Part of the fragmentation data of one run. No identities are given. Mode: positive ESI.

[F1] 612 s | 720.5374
strong (>30%): 720.5389
weak (<5%): 165.0909 184.0730 262.2538 429.3716 430.3808 536.4985 537.5071 576.5071 577.5197 717.5234 718.8015

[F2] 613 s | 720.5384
strong (>30%): 720.5389
medium (5-30%): 429.3737
weak (<5%): 120.9657 165.0936 184.0741 247.2434 262.2414 282.2788 430.3826 437.2910 536.5052 537.5043 551.5037 552.5084 577.5182 599.5068 621.4951 623.4939 718.4955

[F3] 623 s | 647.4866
strong (>30%): 647.4857
medium (5-30%): 335.2187 391.2463
weak (<5%): 313.2764 314.2740 336.2236 337.2390 392.2467 393.2586 507.3669 533.3734 547.4026 645.4777

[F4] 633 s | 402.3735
strong (>30%): 150.0921 402.3740
medium (5-30%): 105.0702 132.0815 133.0798 151.0950
weak (<5%): 119.0854

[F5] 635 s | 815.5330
strong (>30%): 184.0735 815.5316
weak (<5%): 87.0430 185.0770 260.2390 377.2696 417.2435 461.2519 475.2845 533.3350 591.3650 599.5089 649.4024 675.6313 676.6275 707.4548 791.5344 812.5573 812.6127 813.5130 813.6286

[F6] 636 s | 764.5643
strong (>30%): 764.5649
medium (5-30%): 184.0735
weak (<5%): 165.0899 185.0769 577.5239 604.5394 761.5931

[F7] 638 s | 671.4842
strong (>30%): 671.4854
medium (5-30%): 333.2027 389.2312
weak (<5%): 261.2203 334.2054 335.2211 337.2735 339.2881 389.1812 390.2322 391.2398 429.3754 533.3878 573.4865 574.4916 575.5081 577.5145 668.4022 669.4306 669.4557 669.9202

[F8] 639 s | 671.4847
strong (>30%): 671.4854
medium (5-30%): 333.2037 389.2305
weak (<5%): 163.1498 243.1236 261.2211 313.2768 334.2055 335.2165 339.2913 390.2311 429.3707 533.3804 534.3677 573.4880 575.5034 585.4136 653.4743 668.4110 669.4297 669.9722

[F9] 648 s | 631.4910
strong (>30%): 631.4901
medium (5-30%): 165.0902 313.2743 319.2242 375.2498 429.3717 430.3786 431.3795 629.4749
weak (<5%): 166.0945 219.1405 320.2333 337.2716 376.2579 432.3996 628.4636

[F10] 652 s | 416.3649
strong (>30%): 151.0751 416.3650
medium (5-30%): 150.0671 152.0806 191.1059
weak (<5%): 122.0729 123.0806 164.0829 177.0905 192.1092 205.1215

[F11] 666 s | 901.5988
strong (>30%): 901.5978
weak (<5%): 87.0438 184.0730 200.1214 203.1279 417.2477 475.2894 533.3299 591.3829 599.4982 601.5245 649.4121 707.4651 765.4902 878.5917 879.1147 899.1063 899.6175

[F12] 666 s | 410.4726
strong (>30%): 410.4730
medium (5-30%): 156.1384 408.4214
weak (<5%): 158.1897 186.2221 242.2483 242.2841 296.3254 308.3273 324.3317 334.3510 335.3530 390.4070

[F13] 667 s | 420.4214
strong (>30%): 420.4203
medium (5-30%): 168.1402 332.3307
weak (<5%): 80.0473 164.1437 169.1451 320.3349 360.3694 403.4171

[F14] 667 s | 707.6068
strong (>30%): 707.6071
medium (5-30%): 429.3702 705.5891
weak (<5%): 101.0723 165.0928 430.3809

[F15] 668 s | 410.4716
strong (>30%): 410.4721
medium (5-30%): 156.1381 408.4207
weak (<5%): 85.0951 96.0834 139.1362 186.1836 186.2212 214.2181 214.2519 242.2495 242.2831 296.3284 308.3275 320.3312 334.3489 335.3493 380.4202 390.4139

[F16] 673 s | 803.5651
strong (>30%): 184.0736 803.5641
medium (5-30%): 521.3089 523.3250
weak (<5%): 146.9804 185.0769 339.2884 522.3105 524.3266 619.4698 743.4597 784.5863 800.5842 801.5902

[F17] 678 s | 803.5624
strong (>30%): 184.0731
medium (5-30%): 185.0764 800.5850 801.5902 803.5646
weak (<5%): 146.9813 521.3137 743.4625 784.5832 785.5873

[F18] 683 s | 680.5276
strong (>30%): 429.3728 430.3773
medium (5-30%): 163.1117 165.0906 166.0932 431.3796 677.4072
weak (<5%): 72.0811 177.0911 205.1222 219.1445 233.1525 247.1678 303.2287 317.2134 317.2456 359.2904 429.2910 452.3660 677.4677 678.4173 678.4666 680.5258

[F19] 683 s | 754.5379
strong (>30%): 184.0743 599.5042 600.5066
medium (5-30%): 262.2525 263.2353 429.3670 601.5045
weak (<5%): 123.1156 149.1338 245.2265 337.2730 430.3845 597.4808 613.4823 615.5048 752.5506 754.5369

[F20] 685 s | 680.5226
strong (>30%): 429.3731 430.3778
medium (5-30%): 165.0912 431.3842
weak (<5%): 163.1135 177.0916 191.1087 205.1241 219.1371 452.3596 677.4152 677.4803 678.4877

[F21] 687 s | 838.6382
strong (>30%): 838.6397
weak (<5%): 184.0738 429.3731 575.5039 576.5139 577.5122 599.4998 600.5083 615.4971 616.4990 636.5933

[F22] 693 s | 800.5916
strong (>30%): 184.0739 575.5046
medium (5-30%): 146.9808 185.0739 576.5103 800.5801
weak (<5%): 130.0833 192.1004 429.3694 784.5973

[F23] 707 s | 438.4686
strong (>30%): 438.4698
medium (5-30%): 186.1844
weak (<5%): 214.2174 436.4549

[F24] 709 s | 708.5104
strong (>30%): 495.2658 551.3282 552.3300 607.3911 608.3950 663.4540 664.4564
medium (5-30%): 184.0741 439.2047 496.2667 497.2711 553.3295 609.3961 665.4635 708.5104
weak (<5%): 440.2038 495.1670 551.2587 607.2748

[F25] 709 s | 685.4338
strong (>30%): 685.4357
weak (<5%): 184.0766

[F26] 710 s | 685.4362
strong (>30%): 685.4363

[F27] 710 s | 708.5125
strong (>30%): 495.2690 551.3295 552.3337 607.3922 608.3980 663.4525 664.4591
medium (5-30%): 184.0743 439.2053 496.2718 553.3409 609.3959 665.4608
weak (<5%): 185.0760 497.2674 607.2797

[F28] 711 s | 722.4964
strong (>30%): 551.3285 607.3900 685.4366 686.4371
medium (5-30%): 495.2667 496.2724 552.3382 608.3978 663.4519 664.4579
weak (<5%): 609.3968 665.4642 703.4476

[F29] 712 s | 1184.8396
strong (>30%): 184.0739 782.5689 804.5505 805.5520
medium (5-30%): 146.9805 185.0777 621.4823 745.4780 783.5707 784.5757 806.5568
weak (<5%): 599.5038 622.4918 746.4860 747.4825 778.5307 806.4987

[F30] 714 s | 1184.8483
strong (>30%): 184.0733 782.5691 804.5518 805.5562
medium (5-30%): 146.9827 185.0758 621.4837 622.4860 745.4799 746.4842 783.5732 784.5824 806.5583
weak (<5%): 599.5137 747.4811 807.5554

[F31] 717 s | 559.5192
strong (>30%): 559.5179
weak (<5%): 559.3924

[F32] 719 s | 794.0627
strong (>30%): 184.0739 196.0725
medium (5-30%): 146.9831 185.0795 197.0775 220.0358 599.5122 601.5223 621.4871 745.4781 746.4818 782.5630 783.5732

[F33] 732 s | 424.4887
strong (>30%): 424.4885
medium (5-30%): 367.3560

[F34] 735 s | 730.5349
strong (>30%): 184.0733
medium (5-30%): 123.0907 165.0924 429.3745 430.3772 502.3265 730.5333
weak (<5%): 86.0967 125.1059 137.1076 185.0724 431.3754 727.4653 727.9736

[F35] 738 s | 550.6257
strong (>30%): 550.6304
weak (<5%): 270.2802 548.5534

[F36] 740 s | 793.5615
strong (>30%): 184.0734 196.0734
medium (5-30%): 146.9805 187.1227 197.0732 599.5005 621.4850 745.4736 746.4849 782.5720 783.5717
weak (<5%): 184.0453 601.5187 622.4843

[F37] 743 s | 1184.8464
strong (>30%): 184.0729 782.5712 804.5517 805.5560
medium (5-30%): 146.9814 185.0755 621.4833 622.4899 745.4791 746.4803 783.5742 784.5789 806.5502
weak (<5%): 86.0962 599.5066

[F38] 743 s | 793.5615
strong (>30%): 184.0742 196.0726
medium (5-30%): 146.9816 185.0740 194.9988 599.5020 621.4833 745.4762 746.4847 782.5684

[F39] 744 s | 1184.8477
strong (>30%): 184.0731 782.5674 804.5532 805.5545
medium (5-30%): 146.9811 621.4882 745.4813 746.4778 783.5695 784.5735 806.5660
weak (<5%): 86.0970 185.0775 599.5000 622.4840 796.5829 807.5541

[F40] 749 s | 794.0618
strong (>30%): 184.0728 196.0717
medium (5-30%): 146.9832 185.0786 187.1252 599.4920 745.4781 782.5638

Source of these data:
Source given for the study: food metagenome
Mass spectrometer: maXis
Method: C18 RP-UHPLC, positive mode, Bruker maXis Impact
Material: peanut butter
Extract: ethanol
Setting: food
Food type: Peanut_butter_reduced_sugar
Data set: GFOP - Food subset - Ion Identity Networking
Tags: GFOP, Food, FoodOmics, untargeted metabolomics
